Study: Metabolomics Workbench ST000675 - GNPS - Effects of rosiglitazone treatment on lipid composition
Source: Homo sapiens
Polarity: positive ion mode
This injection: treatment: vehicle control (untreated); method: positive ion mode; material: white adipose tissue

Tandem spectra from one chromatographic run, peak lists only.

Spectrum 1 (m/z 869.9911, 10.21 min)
262.2552|25
263.2488|29
264.2704|46
550.4807|31
563.4935|45
572.4688|46
573.4744|28
575.5037|25
587.5040|100
589.5110|29
596.4658|25
599.4966|32
599.5195|25
601.5253|33
612.6060|29
613.5901|29
613.6184|37
624.4954|26

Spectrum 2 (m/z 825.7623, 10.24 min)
523.4704|3
524.4727|10
525.4766|16
526.4820|11
549.4798|2
550.4893|13
551.4899|28
552.4934|20
553.5076|5
554.5124|3
577.5186|2
578.5210|6
579.5229|12
580.5268|11
808.7293|2
825.7578|100

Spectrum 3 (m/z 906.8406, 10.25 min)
74.0979|1
88.1140|2
89.1151|1
102.1294|26
559.5119|1
575.5109|2
577.5272|1
602.5199|1
871.6949|2
889.7031|1
889.7537|1
889.8315|2
906.8393|100

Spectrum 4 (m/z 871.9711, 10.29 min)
549.4875|27
571.4691|10
572.4764|20
573.4852|56
574.4913|42
575.5015|100
576.5050|37
577.5180|37
578.5164|12
597.4988|9
598.4854|43
599.5013|62
600.5064|18
601.4977|9
603.5421|10
836.7320|10
854.7242|50
855.7357|30

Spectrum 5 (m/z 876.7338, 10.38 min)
263.2371|2
265.2513|2
575.5009|28
576.5054|84
577.5103|100
578.5205|61
579.5238|62
601.5170|20
602.5206|69
603.5247|84
604.5355|12
605.5392|14
841.7518|3
859.7621|20

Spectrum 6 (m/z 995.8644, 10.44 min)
88.1143|11
89.1161|2
139.1193|1
575.5013|2
918.6655|8
978.6695|6
978.6901|13
995.8775|100

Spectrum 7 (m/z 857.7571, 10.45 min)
239.2422|1
313.2748|2
527.4839|2
545.4957|2
573.4924|1
575.5015|11
577.5192|8
599.5046|1
600.4951|3
601.5159|30
603.5390|1
839.7459|5
857.7509|100

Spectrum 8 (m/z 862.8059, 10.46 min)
549.4858|3
563.5009|100
565.5159|14
575.4996|24
577.5163|32
589.5160|51
591.5325|12
603.5324|34
845.7559|4

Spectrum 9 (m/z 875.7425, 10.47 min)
263.2370|3
265.2528|2
575.5014|61
576.5044|97
577.5164|51
578.5194|82
601.5164|56
602.5198|100
603.5314|5
604.5347|11
840.7463|4
858.7587|21

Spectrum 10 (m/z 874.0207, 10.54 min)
263.2399|3
313.2710|3
552.4961|3
573.4869|16
574.4893|36
575.4996|81
576.5046|100
577.5121|38
578.5237|15
599.5037|32
600.5027|72
601.5131|48
602.5214|25
604.5419|3
838.7175|3
856.7407|47
857.7761|5

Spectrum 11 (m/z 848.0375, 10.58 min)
263.2337|6
265.2491|9
547.4593|8
547.4723|22
548.4623|19
548.4863|28
549.4741|10
549.4988|30
550.4883|40
550.5118|33
573.4806|26
574.4805|40
574.4974|21
575.4984|60
576.5014|100
601.5014|19
602.5048|13
602.5241|14

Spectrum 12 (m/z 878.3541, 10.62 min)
576.5056|2
577.5180|46
578.5212|100
579.5260|4
603.5331|27
604.5368|61
605.5417|3
860.7744|3

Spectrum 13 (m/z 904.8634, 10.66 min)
577.5107|2
601.5173|2
602.5195|7
603.5317|37
604.5359|92
605.5397|100
606.5511|6
607.5534|7
630.5515|3
631.5541|3
887.7925|10

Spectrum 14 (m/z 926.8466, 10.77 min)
269.2273|6
287.2387|11
339.2906|7
341.3049|6
577.5197|13
579.5319|18
591.5412|7
599.5049|9
601.5179|8
603.5374|15
605.5482|100
625.5151|31
627.5320|62
629.5507|11
631.5579|6
653.5477|23
891.7740|5
909.7842|44

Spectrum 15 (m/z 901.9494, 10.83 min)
263.2360|2
339.2809|3
575.4891|3
576.5083|3
578.5204|3
600.5041|4
601.5138|50
602.5167|100
603.5350|16
604.5327|48
884.7428|2
884.7736|16
898.8911|3

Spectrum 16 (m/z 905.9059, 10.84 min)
265.2530|4
575.5017|5
576.5054|8
577.5170|15
578.5194|26
603.5309|59
604.5344|85
605.5459|76
606.5488|100
607.5654|9
608.5654|18
631.5634|16
632.5665|35
634.5823|2
888.8047|12
902.9293|3

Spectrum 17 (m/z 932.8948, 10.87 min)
601.5148|8
602.5196|25
603.5264|44
604.5350|44
605.5383|46
606.5507|8
607.5536|8
629.5473|5
630.5505|17
631.5591|44
632.5659|82
633.5698|100
634.5822|28
635.5851|32
658.5778|4
659.5861|5
897.8128|3
915.8220|20

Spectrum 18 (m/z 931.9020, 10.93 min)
576.5013|3
601.5172|16
602.5195|29
603.5312|28
604.5349|48
605.5464|4
606.5478|9
608.5656|2
629.5492|10
630.5515|22
631.5641|50
632.5660|100
633.5788|20
634.5817|37
657.5805|2
658.5816|6
896.8090|2
914.8154|15

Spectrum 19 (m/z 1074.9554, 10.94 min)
285.2412|2
519.4263|4
521.4548|9
523.4755|14
545.4601|7
547.4719|8
549.4912|10
551.4953|4
573.4933|6
575.5066|12
577.5183|13
578.5218|4
601.5179|8
783.6786|4
801.6941|20
829.7239|8
1057.9247|3
1074.9581|100

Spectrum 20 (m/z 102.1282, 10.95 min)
57.0737|1
58.0682|20
58.0886|1
60.0489|24
60.0846|10
72.0829|4
74.0985|15
102.1297|100

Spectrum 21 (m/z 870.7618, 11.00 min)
135.1164|3
261.2244|4
263.2336|3
311.2440|5
313.2748|4
337.2830|3
549.4689|8
571.4691|22
573.4833|100
575.4955|56
597.4799|51
599.5051|54
601.5248|7
613.4915|3
835.7032|9
853.7142|52

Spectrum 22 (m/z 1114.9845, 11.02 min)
537.4919|3
559.4690|4
561.4816|6
563.5020|5
573.4810|7
575.5037|7
576.5149|2
577.5116|7
587.5013|5
591.5263|3
599.4990|4
601.5101|3
815.6965|6
841.7258|26
843.7401|3
855.7399|12
869.7640|4
1114.9857|100

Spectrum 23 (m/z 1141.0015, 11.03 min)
561.4874|3
563.5062|4
573.4875|4
575.4991|6
577.5195|4
587.5007|6
589.5153|4
599.5015|9
601.5149|6
603.5283|3
841.7233|15
843.7434|7
853.7297|3
855.7408|8
867.7402|22
869.7527|8
881.7569|9
1141.0028|100

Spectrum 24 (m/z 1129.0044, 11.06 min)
547.4706|7
549.4861|16
551.5015|8
573.4861|27
575.5009|46
577.5165|29
599.5016|21
601.5162|44
603.5316|11
829.7251|25
831.7388|4
837.7303|4
855.7388|83
857.7553|22
872.7625|3
883.7732|8
1111.9794|7
1129.0029|100

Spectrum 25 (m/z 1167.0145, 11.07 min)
575.5037|4
577.5179|4
587.5027|4
589.5203|3
591.5344|3
599.5007|7
601.5167|6
603.5233|4
613.5173|5
615.5374|2
867.7365|22
869.7550|19
879.7386|3
881.7523|7
893.7507|12
895.7665|5
1150.0009|3
1167.0177|100

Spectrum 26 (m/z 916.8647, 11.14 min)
547.4700|4
549.4866|4
563.5383|4
575.4998|7
589.5538|13
591.5685|10
601.5177|9
603.5305|10
617.5845|100
619.6008|71
629.5443|7
631.5620|6
643.6007|36
645.6165|39
671.6302|20
673.6426|4
899.8408|31
916.8602|94

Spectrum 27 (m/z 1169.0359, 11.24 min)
575.5001|4
577.5165|5
587.5008|5
589.5239|3
591.5334|4
599.4976|4
601.5149|10
603.5340|7
613.5195|7
615.5338|6
867.7336|2
869.7557|29
871.7774|5
881.7653|5
883.7711|4
895.7693|21
897.8000|3
1169.0336|100

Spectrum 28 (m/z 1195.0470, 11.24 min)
599.4887|2
599.5103|1
601.5131|5
603.5377|4
613.4925|2
613.5133|7
615.5333|9
617.5580|2
877.7574|3
881.7628|2
893.7460|2
895.7735|30
897.7935|12
899.8081|2
921.7687|1
921.7914|3
1178.0027|2
1195.0464|100

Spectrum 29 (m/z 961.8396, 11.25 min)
575.5013|35
576.5035|54
578.5186|7
603.5320|32
604.5359|49
631.5640|6
632.5662|13
634.5824|9
659.5925|8
660.5963|16
661.6105|51
662.6133|100
663.6263|26
664.6295|52
687.6251|26
688.6286|61
690.6457|14
944.8638|7

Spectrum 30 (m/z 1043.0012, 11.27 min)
74.0988|2
266.2837|1
504.5059|3
522.5222|3
530.5331|2
540.5257|1
548.5427|1
758.7361|4
760.7502|21
778.7592|3
786.7631|37
788.7834|2
804.7742|4
814.7896|1
1025.9165|1
1042.9922|100

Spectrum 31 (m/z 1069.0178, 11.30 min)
264.2678|1
502.4924|1
504.5167|1
522.5231|2
530.5267|2
540.5344|2
548.5369|1
756.7205|2
784.7491|10
786.7660|39
788.7832|5
804.7744|3
812.7837|15
814.7985|4
830.7909|2
840.8137|4
1051.9385|1
1069.0137|100

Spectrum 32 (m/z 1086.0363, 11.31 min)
116.1441|3
728.6821|2
756.7165|4
784.7491|10
786.7640|30
788.7863|4
804.7897|2
812.7792|11
814.8091|4
840.8212|3
1069.0176|100

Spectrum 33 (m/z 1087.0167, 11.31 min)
523.4676|6
547.4694|15
549.4836|24
563.5338|13
573.4832|6
575.4997|18
577.5167|4
589.5518|7
785.7422|5
786.7794|5
787.7593|14
787.7860|5
813.7586|29
815.7526|7
815.7967|6
829.7200|19
841.7496|6
1070.0210|100

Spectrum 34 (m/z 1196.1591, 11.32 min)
102.1297|5
575.5059|5
600.5101|4
601.5100|7
602.5237|5
603.5361|4
604.5365|5
613.5189|5
615.5336|6
616.5328|5
895.7676|16
896.7702|35
898.7728|8
921.7697|4
922.7819|6
922.8042|6
1179.0289|7
1196.1475|100

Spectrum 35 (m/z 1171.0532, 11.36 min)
575.4993|3
577.5155|10
587.5020|2
589.5150|8
591.5314|9
601.5150|13
603.5287|10
605.5464|2
615.5320|21
617.5446|4
853.7592|1
869.7510|2
871.7716|20
879.7786|1
883.7720|4
897.7872|19
1154.0310|2
1171.0477|100

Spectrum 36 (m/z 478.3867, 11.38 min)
88.1130|100
371.0919|4
478.3913|72

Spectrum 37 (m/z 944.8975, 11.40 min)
88.1137|6
573.4854|2
575.5001|12
577.5121|5
601.5157|11
602.5183|2
603.5309|5
619.6003|2
643.5947|2
645.6162|82
647.6309|78
671.6318|53
673.6461|32
699.6630|3
927.8705|24
944.8880|100

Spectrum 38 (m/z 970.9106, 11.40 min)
88.1134|3
575.4994|2
600.5046|2
601.5142|16
603.5270|6
669.6121|2
671.6298|99
673.6443|79
697.6445|8
699.6593|9
953.8853|31
970.9042|100

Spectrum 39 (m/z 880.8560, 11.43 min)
262.2523|8
551.5155|6
577.5173|17
578.5208|46
579.5273|100
580.5331|55
581.5389|48
593.5812|7
598.5925|11
600.5098|5
600.6110|5
605.5452|21
606.5502|60
607.5525|91
621.6344|5
623.5043|7
624.4982|7
635.6362|5

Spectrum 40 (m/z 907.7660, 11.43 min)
577.5212|4
578.5331|4
579.5243|2
603.5347|3
604.5401|1
605.5159|2
605.5451|8
605.5725|2
606.5491|15
607.5557|9
608.5646|10
608.6061|3
633.5713|4
634.5949|9
636.6344|2
648.6158|2
890.8701|2
907.7657|100

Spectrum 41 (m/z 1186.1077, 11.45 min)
577.5187|7
601.5176|61
602.5200|61
603.5336|96
604.5361|97
605.5480|46
606.5515|49
629.5474|21
630.5508|23
631.5679|11
632.5671|14
868.7780|7
884.7720|27
885.7853|33
886.7900|100
911.8018|9
912.8071|33
1169.0336|18

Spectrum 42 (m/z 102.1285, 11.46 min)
57.0730|1
58.0690|25
60.0484|28
60.0847|15
72.0836|6
74.0995|18
102.1294|100

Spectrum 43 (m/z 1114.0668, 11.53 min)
116.1439|3
264.2679|3
586.5817|3
728.6880|3
756.7221|10
784.7534|7
812.7784|10
814.7968|32
816.8215|8
840.8153|40
842.8339|19
868.8479|18
896.8625|4
1097.0509|100
1114.0502|16

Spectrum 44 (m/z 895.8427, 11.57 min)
262.2521|17
263.2535|8
264.2679|14
552.5054|7
565.5535|10
566.5586|14
594.5896|19
597.4927|7
598.4906|15
600.5048|11
608.5757|7
612.6015|11
613.6094|24
621.6173|42
622.6193|100
650.6473|10
878.7308|13
878.8560|13

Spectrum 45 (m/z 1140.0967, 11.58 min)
262.2528|4
264.2661|5
584.5807|2
586.5884|8
599.5018|2
612.6116|3
614.6243|2
754.6957|9
782.7346|22
810.7624|5
838.7975|10
840.8134|59
842.8272|54
866.8262|45
868.8411|38
894.8627|15
896.8745|2
1123.0640|100

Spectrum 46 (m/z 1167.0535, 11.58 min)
575.5009|2
599.5018|2
601.5161|18
603.5311|15
612.6023|2
613.6095|3
627.5344|4
809.7545|2
865.8124|2
866.8268|7
867.8282|25
868.8409|9
869.8452|30
893.8479|9
894.8585|3
895.8638|9
1150.0851|25
1167.0374|100

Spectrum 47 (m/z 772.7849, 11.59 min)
97.1022|4
111.1194|2
125.1313|3
139.1465|2
153.1659|2
279.2299|7
293.2496|2
298.2747|3
375.3902|3
473.5062|4
475.5224|48
492.5435|7
503.4857|2
531.5163|3
571.6161|5
643.6354|3
755.7592|93
772.7866|100

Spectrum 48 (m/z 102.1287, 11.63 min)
57.0733|1
58.0691|28
60.0485|27
60.0842|15
72.0832|6
73.0931|1
74.0992|21
84.0825|1
102.1294|100

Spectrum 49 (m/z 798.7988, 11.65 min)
305.2474|5
333.2602|7
391.2789|8
475.5215|11
496.4388|8
499.5274|7
501.5364|15
503.5579|6
523.4678|25
524.4745|51
525.4774|71
551.4931|5
552.4868|7
552.5075|12
553.5110|30
581.5298|7
781.7753|83
798.7933|100

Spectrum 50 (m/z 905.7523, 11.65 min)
577.5174|7
578.5225|11
603.5324|29
604.5353|58
605.5447|49
606.5502|100
607.5606|5
608.5601|4
623.5042|3
625.5116|3
631.5636|9
632.5675|14
888.7960|6

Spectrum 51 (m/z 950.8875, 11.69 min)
315.2589|8
339.2892|7
369.3502|30
601.5172|46
603.5300|34
627.5403|6
649.5141|7
649.5861|14
649.6209|11
651.5289|74
651.6058|100
651.6867|6
652.6460|9
653.5505|37
653.6284|11
677.6205|12
677.6489|8
933.7870|60

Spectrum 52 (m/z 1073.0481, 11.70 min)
74.0980|8
88.1103|4
100.1140|7
543.4886|5
578.5863|5
601.5178|4
718.6935|4
732.7079|11
760.7459|10
788.7886|27
816.7617|4
816.8118|100
834.8115|25
844.8268|4
844.8649|21
862.8776|9
872.8588|11
1055.7476|15

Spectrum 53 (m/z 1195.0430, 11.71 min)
601.5035|2
601.5255|2
603.5291|4
629.5455|5
631.5542|1
893.7330|1
893.7744|1
893.8434|1
894.8574|2
895.7738|12
895.8634|8
896.8636|1
897.7921|7
897.8434|1
913.8887|1
1177.0946|1
1178.1085|16
1195.0591|100

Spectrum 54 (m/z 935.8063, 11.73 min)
102.1247|2
565.5157|3
577.5286|2
578.5069|2
605.5341|4
606.5527|8
633.5560|4
634.5784|7
635.6246|5
635.6445|4
636.6285|17
648.6366|3
661.6400|8
662.6505|9
853.7218|9
879.7568|4
918.8998|4
935.7938|100

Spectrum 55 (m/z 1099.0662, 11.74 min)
264.2662|2
560.5671|2
586.5933|4
606.6100|2
718.6726|3
758.7463|3
786.7674|6
804.7704|3
814.8071|8
816.8190|21
834.8282|2
842.8289|37
844.8406|4
860.8600|3
862.8281|3
870.8506|4
870.8823|2
1099.0536|100

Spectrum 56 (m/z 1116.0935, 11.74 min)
116.1441|2
264.2676|3
586.5891|3
606.6233|2
730.6956|2
758.7433|4
786.7614|3
814.7975|7
816.8073|16
834.7804|2
842.8223|44
844.8463|5
870.8602|11
1099.0685|100
1116.0925|4

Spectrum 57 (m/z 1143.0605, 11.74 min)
575.5064|12
577.5172|53
579.5323|4
591.5648|3
603.5320|85
605.5501|7
841.8219|6
842.8256|6
843.8323|31
845.8520|5
868.8475|7
869.8437|30
871.8658|8
885.7860|7
897.8776|4
1125.0802|3
1126.0867|94
1143.0576|100

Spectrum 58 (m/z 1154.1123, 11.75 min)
600.6125|11
782.7307|38
852.8156|12
854.8201|57
854.8517|11
856.8424|64
868.8203|9
869.8434|27
870.8499|46
871.8444|54
872.8689|13
873.8603|9
880.8487|47
882.8640|31
896.8619|24
897.8729|31
995.8851|10
1137.0842|100

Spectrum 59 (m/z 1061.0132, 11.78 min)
88.1138|14
204.0253|3
601.5144|2
718.6863|2
787.7117|1
1021.9039|3
1043.7716|2
1061.0134|100

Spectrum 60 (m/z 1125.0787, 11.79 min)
262.2502|2
264.2691|3
586.5881|5
612.6200|2
614.6187|3
756.7140|4
784.7556|10
812.7789|2
840.8130|14
842.8282|43
844.8431|10
860.8282|1
868.8386|59
870.8617|17
886.8681|2
896.8670|5
1125.0840|100

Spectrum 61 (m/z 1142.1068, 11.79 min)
264.2661|2
586.5919|4
612.5976|3
756.7150|3
784.7490|8
840.8104|15
842.8317|38
844.8482|12
860.8298|2
868.8381|63
870.8571|12
886.8395|3
896.8653|6
896.9020|3
1125.0846|100
1142.1218|10

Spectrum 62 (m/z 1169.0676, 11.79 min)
264.2694|3
577.5166|4
601.5193|11
603.5357|29
605.5485|8
613.6044|3
629.5496|8
866.8306|7
867.8295|12
868.8410|21
869.8471|69
870.8628|7
871.8599|21
894.8461|7
895.8650|22
897.8718|8
1152.0989|100
1169.0526|51

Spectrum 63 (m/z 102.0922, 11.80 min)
57.0729|4
57.8936|2
58.0687|100
60.0483|100
60.0843|55
72.0830|16
74.0992|71
84.0826|2
102.0906|18

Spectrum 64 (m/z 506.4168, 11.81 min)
88.1111|3
88.1147|6
116.1429|100
506.4178|11

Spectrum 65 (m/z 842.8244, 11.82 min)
236.2372|3
264.2689|15
521.4594|5
543.4483|5
545.4551|22
547.4686|21
569.4589|5
571.4691|11
573.4921|3
575.5099|2
586.5899|16
597.4886|15
599.4907|7
599.5144|6
614.6163|6
825.6826|11
825.7104|7
842.8321|100

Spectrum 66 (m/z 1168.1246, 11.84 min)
262.2531|3
264.2722|6
586.5917|4
612.5986|3
612.6202|3
614.6187|6
782.7318|11
784.7357|2
810.7675|7
866.8272|16
868.8424|87
870.8528|58
894.8618|46
896.8409|2
896.8779|13
1151.0997|100

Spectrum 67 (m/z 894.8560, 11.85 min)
88.1144|1
262.2526|8
263.2579|1
264.2685|5
392.3935|1
549.4929|1
573.4885|2
575.4935|2
594.5532|1
595.4642|1
597.4866|10
599.5011|6
601.5040|1
612.6050|13
614.6218|5
621.4958|1
877.7213|6
894.8569|100

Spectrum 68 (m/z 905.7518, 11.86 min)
576.4992|2
577.5180|7
578.5211|11
601.5035|3
603.5295|34
604.5348|55
605.5434|70
606.5474|100
607.5564|4
608.5665|4
623.5040|6
625.5148|3
631.5631|8
632.5663|11
888.7966|5

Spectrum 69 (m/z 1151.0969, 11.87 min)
262.2542|3
264.2660|6
588.6270|2
612.6028|3
612.6268|2
614.6044|3
614.6266|5
624.6279|2
782.7268|20
810.7614|9
866.8268|13
868.8428|67
870.8578|40
888.8632|5
894.8586|48
896.8679|12
896.9006|6
1151.0887|100

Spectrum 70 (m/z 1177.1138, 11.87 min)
262.2500|4
264.2691|4
612.6061|8
614.6171|7
808.7476|11
892.8354|16
894.8550|100
896.8716|53
898.8861|3

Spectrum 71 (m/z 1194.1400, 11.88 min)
262.2512|2
264.2674|3
612.6013|6
614.6221|6
808.7529|15
810.7616|3
892.8450|23
894.8570|100
896.8728|62
1177.1123|71

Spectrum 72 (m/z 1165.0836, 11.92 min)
264.2701|1
598.6016|1
600.6099|2
606.5497|2
608.5746|1
623.4982|2
625.5154|2
880.8495|8
882.8610|33
884.8796|11
900.8722|1
908.8593|2
908.8967|3
910.8690|2
910.9238|1
1148.0900|2
1161.4050|1
1165.0880|100

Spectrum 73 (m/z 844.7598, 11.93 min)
263.2376|2
523.4734|2
545.4518|24
547.4685|100
549.4857|22
571.4712|16
573.4842|53
575.5011|7
599.4991|47
601.5165|16
809.6924|5
827.7073|29

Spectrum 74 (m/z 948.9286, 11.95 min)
88.1136|6
563.5386|4
577.5159|22
579.5333|2
591.5648|3
601.5142|8
603.5257|5
647.6276|10
649.5159|5
649.6444|96
651.5300|5
675.6613|100
677.6781|7
703.6912|3
931.7679|4
931.8987|18
